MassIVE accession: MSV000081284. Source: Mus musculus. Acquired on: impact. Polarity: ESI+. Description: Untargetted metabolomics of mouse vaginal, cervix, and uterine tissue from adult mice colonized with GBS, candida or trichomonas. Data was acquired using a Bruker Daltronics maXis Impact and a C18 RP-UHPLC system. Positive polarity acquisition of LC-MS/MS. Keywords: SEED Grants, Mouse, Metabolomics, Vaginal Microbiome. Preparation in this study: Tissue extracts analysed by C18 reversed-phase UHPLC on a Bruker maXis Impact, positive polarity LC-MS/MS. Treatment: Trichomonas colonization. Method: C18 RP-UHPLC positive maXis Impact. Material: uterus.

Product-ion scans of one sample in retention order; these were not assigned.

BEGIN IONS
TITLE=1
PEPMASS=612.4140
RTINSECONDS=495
184.0728 2
612.4141 100
END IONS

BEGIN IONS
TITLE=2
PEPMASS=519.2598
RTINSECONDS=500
184.0745 6
270.3241 4
515.3860 5
516.3951 39
517.3995 12
519.2601 100
END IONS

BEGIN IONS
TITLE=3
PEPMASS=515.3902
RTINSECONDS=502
184.0732 4
515.3896 100
END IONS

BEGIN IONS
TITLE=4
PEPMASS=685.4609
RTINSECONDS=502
184.0735 10
311.2944 3
335.2183 4
391.2426 3
417.3135 2
426.8224 3
682.4297 2
683.4340 2
685.4606 100
END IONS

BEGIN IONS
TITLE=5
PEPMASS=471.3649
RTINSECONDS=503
184.0734 5
251.0420 6
307.1097 8
363.1783 5
471.3638 100
END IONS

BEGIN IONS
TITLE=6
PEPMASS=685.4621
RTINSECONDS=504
184.0739 11
311.2946 2
317.2067 2
333.2001 2
335.2174 2
373.2425 2
391.2424 2
426.3132 3
426.8242 3
503.3695 2
682.4442 4
683.3800 3
683.4437 6
685.4607 100
END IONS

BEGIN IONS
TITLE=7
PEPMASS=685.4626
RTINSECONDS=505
184.0744 6
317.2137 5
333.2004 2
335.2201 4
336.2253 1
339.2253 2
351.2179 2
373.2340 2
375.2561 1
391.2442 2
392.2464 2
398.3611 1
478.3290 2
506.3585 1
682.4437 2
682.6245 2
683.4518 6
683.6268 1
685.4638 100
END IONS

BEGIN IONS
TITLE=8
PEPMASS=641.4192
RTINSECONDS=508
99.0813 1
184.0744 2
283.2669 3
556.3546 1
638.3887 1
638.5075 1
639.3055 1
639.3940 15
641.4146 100
END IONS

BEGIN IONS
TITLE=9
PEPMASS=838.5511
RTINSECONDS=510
86.0969 4
146.9832 3
184.0738 100
185.0778 6
652.6024 3
653.4761 3
655.4886 14
656.4914 5
657.5031 3
776.5903 3
777.4671 4
778.4640 2
779.4806 10
780.4860 5
835.5299 2
835.6630 4
836.5323 4
836.6778 2
838.5522 17
END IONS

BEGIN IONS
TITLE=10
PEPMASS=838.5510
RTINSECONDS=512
86.0958 3
184.0735 100
185.0773 5
652.5943 3
653.4727 4
655.4885 17
656.4930 9
657.4930 2
776.5922 3
777.4617 4
777.5865 2
778.4633 2
779.4772 13
780.4805 4
835.6649 5
836.5270 5
838.5519 19
END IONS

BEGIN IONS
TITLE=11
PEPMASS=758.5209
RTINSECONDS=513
184.0733 100
185.0768 8
740.5172 4
758.5101 17
END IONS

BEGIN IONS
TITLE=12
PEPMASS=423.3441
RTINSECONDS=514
163.0173 6
184.0732 12
216.9810 10
222.9065 5
240.9114 6
331.2115 8
339.2189 6
423.3435 100
END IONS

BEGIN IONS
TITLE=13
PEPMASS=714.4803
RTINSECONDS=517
184.0733 21
311.2902 3
535.3363 3
711.3472 3
711.4376 3
714.4819 100
END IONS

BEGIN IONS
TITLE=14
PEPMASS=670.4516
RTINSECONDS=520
184.0748 5
667.3489 2
667.4279 4
670.4535 100
END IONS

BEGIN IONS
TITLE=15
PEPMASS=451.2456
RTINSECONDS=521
198.9649 11
451.2455 100
END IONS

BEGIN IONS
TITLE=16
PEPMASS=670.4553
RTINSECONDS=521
184.0719 3
389.2548 1
667.4138 2
668.4166 2
670.4523 100
END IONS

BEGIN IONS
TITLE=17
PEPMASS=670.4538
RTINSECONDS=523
184.0738 2
186.1254 1
233.1747 1
389.2489 1
447.2916 1
505.3332 1
667.4260 1
667.4567 2
668.4306 1
670.4531 100
END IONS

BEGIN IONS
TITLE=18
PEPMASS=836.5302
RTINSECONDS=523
86.0967 6
146.9806 4
184.0734 100
185.0756 4
650.5826 4
652.5981 5
653.4752 14
653.5458 2
654.4775 7
655.4882 5
656.4919 3
774.5712 3
775.5771 3
776.5838 5
777.4658 13
777.5903 3
778.4673 6
779.4667 5
780.4800 2
833.6418 3
834.6423 2
836.5403 10
END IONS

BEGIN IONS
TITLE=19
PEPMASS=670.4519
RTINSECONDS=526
184.0729 2
389.2510 1
447.2897 1
667.4119 1
670.4533 100
END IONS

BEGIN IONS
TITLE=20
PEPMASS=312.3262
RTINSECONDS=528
88.0762 15
312.3249 100
END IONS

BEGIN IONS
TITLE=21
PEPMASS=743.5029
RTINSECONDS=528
86.0973 2
123.1180 2
146.9807 2
184.0732 100
185.0753 6
537.5190 2
601.5212 2
683.4905 4
740.4686 3
743.5018 95
END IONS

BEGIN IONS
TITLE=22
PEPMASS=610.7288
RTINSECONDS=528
184.0757 6
313.2752 8
608.0536 6
608.4956 7
610.7268 100
END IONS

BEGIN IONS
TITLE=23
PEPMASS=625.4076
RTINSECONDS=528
393.9680 2
415.9709 2
455.9867 2
475.9919 3
477.9863 4
540.0044 12
541.0049 3
558.0152 5
622.0256 100
623.0289 25
END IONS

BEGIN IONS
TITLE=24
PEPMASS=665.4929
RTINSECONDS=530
184.0769 6
313.2783 2
353.2250 7
409.2543 7
663.4700 4
665.4929 100
END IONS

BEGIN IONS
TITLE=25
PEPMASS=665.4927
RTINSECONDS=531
184.0735 9
313.2630 4
353.2329 5
409.2520 7
645.1035 5
663.4368 4
663.4736 6
665.4916 100
END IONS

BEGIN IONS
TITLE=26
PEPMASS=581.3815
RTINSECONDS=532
581.3783 100
581.7133 91
581.8777 5
END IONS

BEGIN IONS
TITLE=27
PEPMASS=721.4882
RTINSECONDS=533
184.0731 56
185.0737 4
490.8091 4
686.4577 7
718.5235 3
718.5968 4
718.7960 4
719.4668 5
721.4855 100
END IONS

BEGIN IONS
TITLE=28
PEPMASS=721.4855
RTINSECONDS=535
184.0722 66
185.0775 7
186.0783 6
311.2979 5
718.4651 7
718.5847 9
719.3943 5
719.4969 22
719.5920 5
721.4875 100
END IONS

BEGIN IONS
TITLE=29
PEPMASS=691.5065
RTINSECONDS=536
117.0912 1
184.0697 3
226.9476 1
311.2948 2
313.1996 1
339.2898 2
351.2125 2
353.2290 9
354.2270 2
389.2457 2
409.2535 8
410.2605 2
447.2912 2
448.2977 1
505.3266 2
563.3745 1
621.4255 1
688.4087 2
688.4813 7
689.1194 1
689.4928 13
691.5068 100
END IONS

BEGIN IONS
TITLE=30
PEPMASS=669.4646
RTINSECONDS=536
117.0916 2
184.0696 3
311.2914 4
317.2061 9
375.2570 2
645.0893 3
665.4962 3
666.4918 22
667.4578 11
669.4661 100
END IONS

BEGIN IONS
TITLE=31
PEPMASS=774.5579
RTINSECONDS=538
184.0728 100
185.0765 6
756.5486 11
757.5539 5
771.4881 2
772.5187 12
773.0229 12
END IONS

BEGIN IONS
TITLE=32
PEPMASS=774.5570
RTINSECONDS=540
184.0728 100
185.0753 7
756.5472 9
757.5513 6
771.4858 3
772.5175 19
773.0191 16
END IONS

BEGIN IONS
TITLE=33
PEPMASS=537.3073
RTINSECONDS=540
264.2679 5
535.3649 5
537.3078 100
END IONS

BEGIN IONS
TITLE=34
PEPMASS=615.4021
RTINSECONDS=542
517.3748 7
615.4005 100
END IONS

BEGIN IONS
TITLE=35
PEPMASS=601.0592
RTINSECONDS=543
184.0737 6
598.3973 21
598.8961 14
599.3981 8
601.0593 100
END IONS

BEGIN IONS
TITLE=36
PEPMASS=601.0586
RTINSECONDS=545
184.0736 5
598.3889 27
598.8951 22
599.3909 8
601.0601 100
END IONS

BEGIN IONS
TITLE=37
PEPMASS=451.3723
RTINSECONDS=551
198.9652 8
451.3718 100
END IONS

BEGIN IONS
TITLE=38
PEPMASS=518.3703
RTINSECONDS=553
158.9639 24
361.1920 100
362.1902 39
417.2522 46
451.2411 67
451.3748 57
END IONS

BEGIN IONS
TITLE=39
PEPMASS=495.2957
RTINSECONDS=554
90.9763 14
158.9632 22
184.0715 4
226.9509 14
495.2964 100
END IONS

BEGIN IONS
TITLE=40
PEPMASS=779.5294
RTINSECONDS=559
86.0940 3
117.0912 2
146.9828 3
184.0722 100
185.0750 5
186.0756 2
725.4993 2
758.5675 5
761.4876 2
776.1664 10
776.5036 11
776.5715 5
776.8358 9
777.1689 5
777.4168 2
777.5074 2
777.5579 5
779.5250 48
END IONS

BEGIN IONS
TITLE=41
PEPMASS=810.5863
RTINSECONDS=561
86.0961 3
146.9807 19
184.0723 100
185.0746 3
207.9967 6
605.5463 5
606.5502 3
625.4666 2
627.5266 10
628.5244 4
749.4617 3
751.5185 10
752.5233 6
808.5449 4
810.5876 19
END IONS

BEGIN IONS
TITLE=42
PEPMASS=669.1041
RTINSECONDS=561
226.9498 10
311.2900 8
312.2993 5
331.1837 5
335.2151 14
352.8323 5
391.2389 6
666.0924 7
666.5228 8
666.5685 6
667.4458 9
667.5232 5
669.1037 100
END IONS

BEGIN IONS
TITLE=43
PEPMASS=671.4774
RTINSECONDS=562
184.0715 22
335.2156 10
336.2170 3
352.8349 3
668.7657 92
669.1004 99
669.4375 58
669.7661 40
671.4785 100
END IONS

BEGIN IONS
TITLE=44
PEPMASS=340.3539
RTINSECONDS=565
88.0755 10
338.3366 18
340.3539 100
END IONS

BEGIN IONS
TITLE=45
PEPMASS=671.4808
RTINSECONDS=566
142.1233 3
184.0705 4
200.1626 2
335.2153 8
336.2241 3
391.2412 3
668.4333 3
668.7679 34
668.9886 2
669.1046 44
669.4406 28
669.7700 10
671.4774 100
END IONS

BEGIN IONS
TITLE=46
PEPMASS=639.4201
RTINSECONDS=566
390.8507 3
635.9034 3
637.0675 3
637.3929 5
639.4193 100
END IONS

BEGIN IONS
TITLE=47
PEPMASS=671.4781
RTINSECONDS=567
158.9585 2
184.0724 5
265.9654 2
311.2883 2
335.2187 14
336.2096 3
337.2726 5
391.2061 2
391.2441 5
392.2575 2
668.7683 25
669.1036 19
669.4420 12
669.7701 9
671.4773 100
END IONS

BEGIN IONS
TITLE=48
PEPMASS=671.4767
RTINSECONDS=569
184.0716 7
335.2162 16
336.2199 4
337.2722 3
338.2757 2
391.2426 6
392.2395 1
668.4450 1
668.7663 12
669.1045 9
669.4395 9
669.7662 3
671.4771 100
END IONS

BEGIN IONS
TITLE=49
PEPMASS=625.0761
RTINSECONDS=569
477.9835 4
539.9996 11
558.0067 4
622.0217 100
623.0248 19
625.0767 5
END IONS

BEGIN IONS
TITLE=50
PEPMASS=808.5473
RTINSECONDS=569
86.0956 4
120.9656 5
121.1005 3
146.9813 36
164.0063 3
184.0724 100
185.0714 4
207.9972 10
605.5435 16
606.5486 4
623.4694 4
625.5022 3
627.5239 19
628.5275 7
647.4808 3
665.5009 6
671.4758 9
747.4521 4
751.5187 26
752.5153 8
806.5109 5
808.5427 92
END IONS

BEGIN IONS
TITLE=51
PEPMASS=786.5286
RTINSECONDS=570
184.0720 100
185.0750 7
605.5449 2
784.5699 2
786.5314 26
END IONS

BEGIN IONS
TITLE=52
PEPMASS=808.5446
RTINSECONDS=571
86.0984 6
146.9808 35
164.0055 5
184.0721 100
185.0724 5
207.9978 11
341.3027 4
605.5401 12
625.5047 4
627.5201 21
628.5299 9
647.4883 4
665.4977 6
666.5031 4
671.4805 5
745.4641 5
751.5163 22
752.5170 11
789.5163 4
806.5035 7
806.5381 7
808.5433 96
END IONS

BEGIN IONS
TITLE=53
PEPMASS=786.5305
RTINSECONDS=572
146.9800 3
184.0719 100
185.0742 6
786.5297 53
END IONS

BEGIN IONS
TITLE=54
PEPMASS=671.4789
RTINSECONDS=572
184.0714 4
226.9501 4
265.9599 3
333.2019 4
335.2155 9
336.2196 4
389.2231 4
391.2469 5
451.2520 3
668.7620 8
669.1040 10
669.4585 34
669.7579 3
671.4757 100
END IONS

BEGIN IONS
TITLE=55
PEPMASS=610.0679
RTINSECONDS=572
184.0728 10
200.9506 4
362.8271 3
610.0679 100
END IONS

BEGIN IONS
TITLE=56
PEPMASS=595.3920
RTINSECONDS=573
226.9510 19
252.8725 13
346.7895 5
592.4757 5
595.3900 100
END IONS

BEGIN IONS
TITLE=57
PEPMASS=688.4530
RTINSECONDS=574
313.2656 5
351.2159 3
685.4389 7
686.4152 3
686.4564 4
688.4473 100
END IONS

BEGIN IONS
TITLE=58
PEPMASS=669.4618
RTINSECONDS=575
90.9741 6
158.9632 8
226.9486 13
311.2906 8
333.1964 12
334.2000 5
335.2167 9
352.8297 4
389.2249 6
390.2288 4
629.3604 4
644.0854 7
644.7521 6
650.4167 4
666.5173 9
669.4596 100
END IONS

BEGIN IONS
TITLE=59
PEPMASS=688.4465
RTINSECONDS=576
184.0685 6
250.2494 11
313.2697 6
685.4221 9
686.4685 5
688.4471 100
END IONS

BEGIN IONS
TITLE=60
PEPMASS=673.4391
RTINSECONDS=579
158.9596 6
184.0732 6
226.9498 15
265.9598 8
333.1972 6
335.2151 10
352.8318 7
669.4636 5
670.4017 8
670.4641 23
671.4755 42
673.4404 100
END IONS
